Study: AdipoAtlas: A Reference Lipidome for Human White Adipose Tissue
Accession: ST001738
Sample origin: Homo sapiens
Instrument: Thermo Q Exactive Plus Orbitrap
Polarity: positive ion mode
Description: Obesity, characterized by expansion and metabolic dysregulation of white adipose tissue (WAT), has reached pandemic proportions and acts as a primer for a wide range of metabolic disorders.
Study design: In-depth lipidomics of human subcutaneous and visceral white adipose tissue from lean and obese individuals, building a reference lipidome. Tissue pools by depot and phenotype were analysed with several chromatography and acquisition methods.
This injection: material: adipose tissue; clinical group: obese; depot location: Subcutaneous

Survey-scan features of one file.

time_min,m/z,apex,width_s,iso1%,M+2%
7.61,392.786,2.1e5,6,-,-
7.61,874.059,2.0e5,4,61,-
7.62,818.641,2.9e5,6,-,-
7.62,778.610,2.0e5,5,118,-
7.63,819.649,3.3e5,8,-,-
7.64,783.638,2.3e6,8,48,-
7.64,807.635,1.9e6,9,54,-
7.64,412.304,1.1e6,9,46,-
7.64,418.331,4.7e5,11,-,-
7.64,214.095,4.4e5,11,-,-
7.64,372.272,4.3e5,7,40,-
7.64,823.609,2.4e5,7,-,-
7.66,819.143,2.5e5,7,-,-
7.66,771.638,9.7e5,7,47,-
7.66,158.973,7.1e5,18,-,-
7.66,824.669,3.3e5,15,-,-
7.66,820.151,2.6e5,8,74,-
7.67,804.693,2.8e5,8,-,-
7.67,160.023,2.3e5,17,-,-
7.68,175.985,1.1e6,8,-,-
7.68,818.709,4.4e5,13,-,-
7.68,780.608,3.1e5,8,-,-
7.68,442.811,2.4e5,6,-,-
7.68,427.829,2.3e5,11,-,-
7.69,795.635,3.3e5,9,-,-
7.69,691.575,3.1e5,5,-,-
7.69,756.609,2.4e5,6,-,-
7.69,344.192,2.2e5,5,-,-
7.70,388.800,1.1e6,6,46,-
7.70,413.311,9.5e5,9,58,-
7.70,420.319,2.9e5,12,67,-
7.72,398.288,4.5e5,6,48,-
7.72,588.718,3.3e5,7,-,-
7.72,425.836,2.2e5,9,62,-
7.72,200.997,2.6e6,6,-,-
7.72,781.620,1.8e6,8,45,-
7.72,737.640,1.7e6,5,-,-
7.72,677.559,1.5e6,6,47,9
7.72,831.695,1.0e6,8,53,15
7.72,779.603,7.8e5,6,-,-
7.72,743.606,7.1e5,7,47,-
7.72,823.666,5.6e5,12,-,-
7.72,755.606,5.1e5,7,-,-
7.72,433.825,4.7e5,8,43,-
7.72,829.714,4.5e5,17,-,-
7.72,427.328,4.4e5,5,-,-
7.72,776.603,2.9e5,7,-,-
7.72,797.593,2.6e5,7,-,-
7.72,805.634,2.0e5,4,77,-
7.73,399.798,2.9e5,8,-,-
7.74,214.085,5.2e5,12,-,-
7.75,159.970,1.3e6,9,-,-
7.76,214.085,4.1e5,4,-,-
7.77,399.296,6.7e5,8,-,-
7.77,419.809,2.6e5,6,37,-
7.77,406.295,2.5e5,5,-,-
7.78,751.572,1.2e6,5,45,-
7.78,837.682,9.0e5,11,50,12
7.78,397.805,3.1e5,3,44,-
7.78,442.228,3.1e5,13,-,-
7.78,767.603,2.9e5,6,-,-
7.78,825.624,2.8e5,11,-,-
7.78,805.679,2.6e5,5,37,-
7.78,778.610,2.5e5,7,-,-
7.78,830.719,2.4e5,13,-,-
7.78,300.301,7.3e5,7,17,-
7.78,384.272,6.4e5,5,54,-
7.79,165.051,1.7e6,9,-,-
7.79,158.013,1.6e6,6,-,-
7.79,769.561,3.8e5,5,62,-
7.79,386.238,2.7e5,5,-,-
7.79,414.780,2.5e5,5,54,-
7.80,385.280,1.1e6,6,50,-
7.80,715.575,9.1e5,6,39,-
7.80,405.793,4.9e5,5,-,-
7.80,750.579,2.6e5,4,69,-
7.80,779.112,2.4e5,6,-,-
7.81,718.594,2.3e6,7,-,-
7.81,363.162,8.5e5,6,17,-
7.81,739.572,3.6e5,6,55,-
7.81,385.144,2.2e5,5,-,-
7.82,341.181,6.6e5,6,-,-
7.82,736.564,5.0e5,3,62,-
7.82,379.136,2.5e5,6,-,-
7.82,764.594,2.4e5,6,104,-
7.83,448.342,2.6e5,5,-,-
7.84,719.596,5.6e5,7,-,-
7.84,735.555,2.7e5,4,-,-
7.85,703.605,1.1e6,4,-,-
7.85,175.891,6.1e5,3,-,-
7.85,714.559,4.9e5,6,41,-
7.85,764.051,2.1e5,8,-,-
7.85,703.549,8.8e5,6,-,-
7.85,370.758,5.1e5,9,-,-
7.85,518.317,4.2e5,24,-,-
7.86,400.764,7.9e5,11,52,-
7.86,214.084,5.0e5,7,-,-
7.86,372.268,4.9e5,9,-,-
7.86,384.291,4.6e5,11,-,-
7.86,1073.830,3.9e5,6,98,-
7.86,1076.839,3.0e5,5,40,-
7.86,574.042,2.8e5,8,-,-
7.87,722.548,1.9e6,7,92,-
7.87,362.268,2.4e5,7,-,-
7.87,761.627,2.0e5,7,56,-
7.88,723.539,2.0e6,10,47,-
7.88,391.778,2.0e6,9,45,-
7.88,741.530,1.3e6,12,49,9
7.88,175.891,8.5e5,6,-,-
7.88,721.540,7.8e5,6,70,-
7.88,801.542,7.0e5,10,43,-
7.88,731.534,4.3e5,5,92,-
7.88,715.060,3.7e5,7,44,-
7.88,176.142,3.5e5,8,-,-
7.88,739.514,3.2e5,13,38,-
7.88,379.243,2.9e5,5,-,-
7.88,819.515,2.1e5,12,-,-
7.89,370.257,1.2e6,9,-,-
7.89,866.696,4.3e5,7,72,-
7.89,724.053,4.0e5,3,-,-
7.90,726.057,2.9e5,7,-,-
7.90,402.264,2.0e5,7,-,-
7.91,215.089,6.4e5,101,-,-
7.91,184.071,3.8e5,10,-,-
7.91,1075.336,2.3e5,7,-,-
7.91,371.766,1.8e6,9,7,-
7.91,383.789,9.1e5,9,-,-
7.91,688.547,3.0e5,6,-,-
7.91,716.041,2.1e5,7,-,-
7.91,574.377,2.0e5,4,-,-
7.92,428.373,9.4e5,5,22,-
7.92,230.186,2.3e5,7,-,-
7.92,280.263,2.0e5,10,-,-
7.92,851.545,2.0e5,7,60,-
7.93,401.762,3.7e5,11,-,-
7.93,373.261,2.1e5,6,-,-
7.94,636.496,4.7e5,7,36,-
7.94,715.540,2.7e5,6,61,-
7.95,357.249,9.5e5,7,49,-
7.95,711.541,9.3e5,7,48,-
7.95,687.544,7.8e5,5,-,-
7.95,721.585,6.7e5,6,65,-
7.95,708.532,6.2e5,5,79,-
7.95,692.568,3.0e5,6,-,-
7.95,1077.342,2.7e5,9,-,-
7.96,377.762,5.1e5,6,41,-
7.97,200.997,2.5e6,5,-,-
7.97,364.257,3.5e5,7,-,-
7.97,369.773,3.2e5,5,33,-
7.98,673.528,2.1e6,6,42,-
7.98,158.973,7.0e5,5,-,-
7.98,171.149,5.4e5,78,-,-
7.98,214.085,5.1e5,10,-,-
7.99,180.978,1.2e6,6,-,-
7.99,661.528,8.9e5,6,44,10
7.99,713.500,4.6e5,5,-,-
7.99,699.531,2.6e5,6,-,-
7.99,518.819,2.5e5,9,-,-
7.99,603.393,2.4e5,17,58,-
7.99,773.512,2.2e5,7,-,-
8.00,562.344,2.1e6,17,55,-
8.00,165.051,1.8e6,8,-,-
8.00,280.954,2.9e5,26,-,-
8.00,573.708,2.9e5,3,-,-
8.01,158.973,7.1e5,2,-,-
8.02,508.376,1.7e6,6,32,5
8.02,175.985,1.1e6,14,7,-
8.03,424.342,1.2e6,6,29,-
8.03,694.517,4.1e5,5,62,-
8.04,180.978,1.3e6,3,-,-
8.04,214.095,4.7e5,6,-,-
8.04,162.969,4.5e5,26,-,-
8.04,603.059,2.5e5,10,-,-
8.04,159.970,1.6e6,12,-,-
8.04,719.570,1.5e6,7,40,6
8.04,363.746,9.2e5,7,49,-
8.04,745.480,2.9e5,6,38,-
8.05,343.233,1.5e6,6,44,-
8.05,685.468,1.2e6,7,38,6
8.05,355.758,4.1e5,5,-,-
8.05,666.485,3.2e5,5,76,-
8.05,372.733,3.2e5,6,37,-
8.05,568.340,2.6e5,7,34,-
8.07,214.084,4.9e5,9,-,-
8.07,717.554,3.8e5,7,56,-
8.09,158.973,7.7e5,10,-,-
8.09,528.343,3.0e5,6,29,-
8.10,494.361,4.9e5,5,30,-
8.10,837.682,3.5e5,15,48,-
8.10,170.129,3.1e5,111,-,-
8.10,760.585,2.5e5,27,-,-
8.10,566.322,4.3e5,5,40,-
8.11,398.327,1.4e6,7,24,-
8.11,214.085,6.0e5,10,-,-
8.11,198.989,3.8e5,22,-,-
8.12,584.357,2.5e6,42,-,-
8.13,214.095,4.2e5,10,-,-
8.13,547.358,3.8e5,7,19,-
8.14,158.013,1.8e6,40,-,-
8.14,526.378,3.6e5,6,-,-
8.16,199.039,1.1e6,73,-,-
8.16,562.328,2.7e5,6,40,-
8.17,502.327,2.5e6,5,24,3
8.17,165.051,2.3e6,10,-,-
8.17,525.375,2.0e6,6,-,-
8.17,546.354,1.4e6,6,-,-
8.17,180.978,1.4e6,8,-,-
8.17,567.356,1.1e6,5,29,5
8.17,518.301,6.4e5,6,34,-
8.17,284.177,4.1e5,6,44,-
8.17,560.312,3.2e5,6,39,-
8.17,550.375,2.5e5,5,-,-
8.17,627.368,2.5e5,4,27,-
8.18,528.394,1.8e6,5,-,-
8.21,159.970,1.7e6,20,-,-
8.21,180.979,1.3e6,8,-,-
8.21,175.985,1.2e6,28,-,-
8.21,370.295,8.9e5,8,25,-
8.21,214.084,6.1e5,9,-,-
8.21,177.055,5.5e5,28,18,-
8.21,198.951,2.0e5,57,-,-
8.22,510.356,2.9e5,7,31,-
8.22,588.383,2.6e5,18,90,-
8.24,372.311,1.0e6,6,27,-
8.24,478.330,4.5e5,7,26,-
8.24,189.073,2.5e5,11,-,-
8.27,165.051,2.3e6,8,-,-
8.27,210.058,8.6e5,57,-,-
8.27,542.322,7.9e5,6,31,-
8.27,222.005,5.7e5,53,-,-
8.27,262.982,4.4e5,63,-,-
8.27,572.371,4.3e5,6,29,-
8.27,558.296,2.0e5,6,36,-
8.28,568.340,1.5e6,6,35,4
8.28,199.999,9.4e5,43,-,-
8.28,550.387,6.9e5,7,29,-
8.29,534.296,9.0e5,6,28,10
8.29,590.322,2.5e5,6,33,-
8.29,235.913,2.4e5,16,-,-
8.30,486.255,7.4e5,7,23,-
8.30,570.356,6.0e5,7,40,-
8.30,540.331,5.8e5,22,58,-
8.30,176.103,4.7e5,6,-,-
8.30,594.308,2.7e5,5,-,-
8.30,368.280,2.4e5,6,-,-
8.30,288.160,2.0e5,4,-,-
8.30,491.210,2.2e5,7,-,-
8.32,566.322,2.7e6,5,29,4
8.32,180.978,1.2e6,16,-,-
8.32,582.296,6.4e5,5,37,-
8.33,214.095,3.9e5,11,-,-
8.33,291.647,2.6e5,6,-,-
8.34,162.969,4.6e5,34,-,-
8.34,198.989,3.7e5,155,-,-
8.34,281.663,2.0e5,5,-,-
8.35,200.997,2.6e6,4,-,-
8.35,165.051,2.0e6,3,-,-
8.35,562.327,1.2e6,5,23,9
8.35,290.668,2.6e5,4,48,-
8.35,622.339,2.6e5,5,35,-
8.36,494.324,1.3e6,7,26,-
8.36,214.095,5.1e5,10,-,-
8.36,549.375,2.1e5,8,-,-
8.36,430.265,3.4e5,8,-,-
8.36,159.030,3.3e5,35,-,-
8.37,1074.745,6.1e5,4,57,-
8.37,429.171,2.3e5,6,-,-
8.37,527.379,2.1e5,7,-,-
8.37,1067.701,2.0e5,5,60,-
8.38,482.324,1.2e6,5,24,-
8.38,548.372,8.5e5,8,40,-
8.38,407.189,8.4e5,7,20,-
8.38,529.420,5.8e5,6,-,-
8.38,585.360,5.6e5,36,-,-
8.38,545.859,3.6e5,5,-,-
8.38,280.655,3.4e5,6,25,-
8.38,544.851,3.2e5,6,-,-
8.38,594.486,2.9e5,7,-,-
8.38,423.163,2.4e5,5,-,-
8.38,522.377,2.1e5,8,-,-
8.38,580.409,2.1e5,7,-,-
8.38,511.388,2.1e5,3,-,-
8.40,293.182,5.5e5,6,-,-
8.40,620.323,2.9e5,5,25,-
8.41,584.858,1.5e6,48,-,-
8.41,1079.773,1.2e6,4,50,17
8.41,284.177,8.9e5,6,35,-
8.41,550.375,8.6e5,7,-,-
8.41,627.367,8.3e5,6,32,-
8.41,560.311,8.0e5,8,44,-
8.41,587.452,5.7e5,6,30,-
8.41,1057.791,3.1e5,4,48,24
8.41,611.390,3.0e5,5,29,-
8.41,1050.747,2.5e5,4,59,-
8.41,527.388,2.5e5,5,-,-
8.41,815.577,2.1e5,3,74,-
8.41,545.353,2.0e5,4,-,-
8.42,567.355,2.5e6,7,30,7
8.42,1072.729,7.9e5,5,60,-
8.42,540.886,2.0e5,5,-,-
8.42,592.470,3.1e5,7,34,-
8.42,289.660,2.3e5,7,-,-
8.43,510.356,1.8e6,6,25,-
8.45,159.970,1.6e6,5,-,-
8.45,166.086,5.7e5,7,-,-
8.45,223.097,3.5e5,49,-,-
8.46,344.280,6.1e5,6,22,-
8.46,342.264,3.5e5,7,21,-
8.46,528.338,2.6e5,9,45,-
8.47,531.843,2.9e5,5,62,-
8.47,478.329,2.3e5,6,46,-
8.47,1070.714,2.2e5,5,76,-
8.48,165.051,2.0e6,9,-,-
8.48,558.296,9.1e5,5,27,-
8.48,158.154,7.4e5,102,-,-
8.48,258.110,6.0e5,21,-,-
8.48,468.308,4.8e5,6,29,-
8.48,1046.714,4.7e5,5,54,22
8.48,508.340,3.5e5,6,34,-
8.48,648.516,3.0e5,5,-,-
8.48,618.307,2.3e5,6,38,-
8.49,1037.654,5.4e5,5,60,-
8.49,279.647,4.2e5,6,31,-
8.49,1014.657,9.3e5,5,27,-
8.49,607.373,5.7e5,31,27,-
8.49,527.314,3.1e5,3,50,-
8.49,595.311,3.1e5,6,-,-
8.50,276.652,6.3e5,7,-,-
8.50,578.330,2.4e5,7,-,-
8.52,1013.654,1.5e6,5,-,-
8.52,515.313,7.4e5,6,52,-
8.52,554.393,6.0e5,6,-,-
8.52,267.647,4.6e5,6,41,-
8.52,991.672,3.5e5,4,48,-
8.52,496.316,2.6e5,6,-,-
8.52,248.043,2.3e5,29,-,-
8.53,594.308,9.3e5,6,-,-
8.53,765.987,2.5e5,5,61,-
8.53,603.059,2.1e5,15,-,-
8.53,507.825,2.0e5,2,-,-
8.53,288.160,2.0e5,5,39,-
8.54,606.370,2.6e6,48,55,-
8.54,496.360,5.9e5,4,-,-
8.54,314.020,3.2e5,8,-,-
8.54,740.398,2.4e5,7,-,-
8.54,297.166,2.2e5,5,-,-
8.55,219.170,4.2e5,6,-,-
8.55,253.037,2.2e5,34,-,-
8.56,532.280,2.5e5,5,-,-
8.58,159.970,1.5e6,59,-,-
8.58,516.307,1.1e6,5,26,-
8.58,214.096,3.9e5,4,-,-
8.59,158.013,1.8e6,59,-,-
8.59,504.306,7.1e5,5,25,-
8.59,214.085,4.9e5,7,-,-
8.59,603.393,2.3e5,16,-,-
8.59,520.280,2.1e5,5,31,-
8.62,166.086,7.0e5,34,-,-
8.64,562.846,3.6e5,24,-,-
8.65,158.973,7.9e5,36,-,-
8.65,216.096,4.8e5,84,-,-
8.67,165.051,2.3e6,16,-,-
8.67,562.344,6.2e5,24,-,-
8.68,154.059,4.0e5,2,-,-
8.69,468.309,2.1e6,6,21,4
8.71,214.085,7.3e5,15,-,-
8.72,316.249,7.7e5,6,18,-
8.72,223.097,3.2e5,44,-,-
8.74,154.059,1.3e6,7,6,-
8.74,170.033,5.9e5,6,-,-
8.75,510.392,8.9e5,6,29,-
8.78,211.013,6.6e5,5,-,-
8.78,530.281,5.8e5,13,28,-
8.79,530.359,1.9e5,6,30,-
8.87,451.215,3.8e5,7,23,-
8.87,474.291,2.2e5,7,21,-
8.87,228.069,4.4e5,102,-,-
8.87,329.316,2.1e5,7,-,-
8.88,158.973,7.4e5,11,-,-
8.90,162.969,4.1e5,87,-,-
8.91,200.997,2.7e6,18,-,-
8.91,628.383,2.4e6,30,-,-
8.91,222.005,4.8e5,64,-,-
8.91,182.032,4.1e5,139,-,-
8.91,550.351,2.2e5,36,-,-
8.92,171.149,5.4e5,66,-,-
8.92,504.343,3.1e5,6,23,-
8.99,310.201,2.5e5,7,-,-
9.00,718.550,1.2e6,6,46,10
9.00,211.013,7.1e5,12,-,-
9.01,189.074,3.8e5,188,-,-
9.05,211.013,7.4e5,6,-,-
9.06,585.360,1.9e5,22,-,-
9.06,210.059,8.0e5,34,-,-
9.06,288.217,4.5e5,6,16,-
9.07,214.085,5.9e5,13,-,-
9.09,584.859,4.1e5,24,-,-
9.13,584.357,7.8e5,23,-,-
9.14,158.973,7.9e5,4,-,-
9.15,165.051,2.4e6,28,-,-
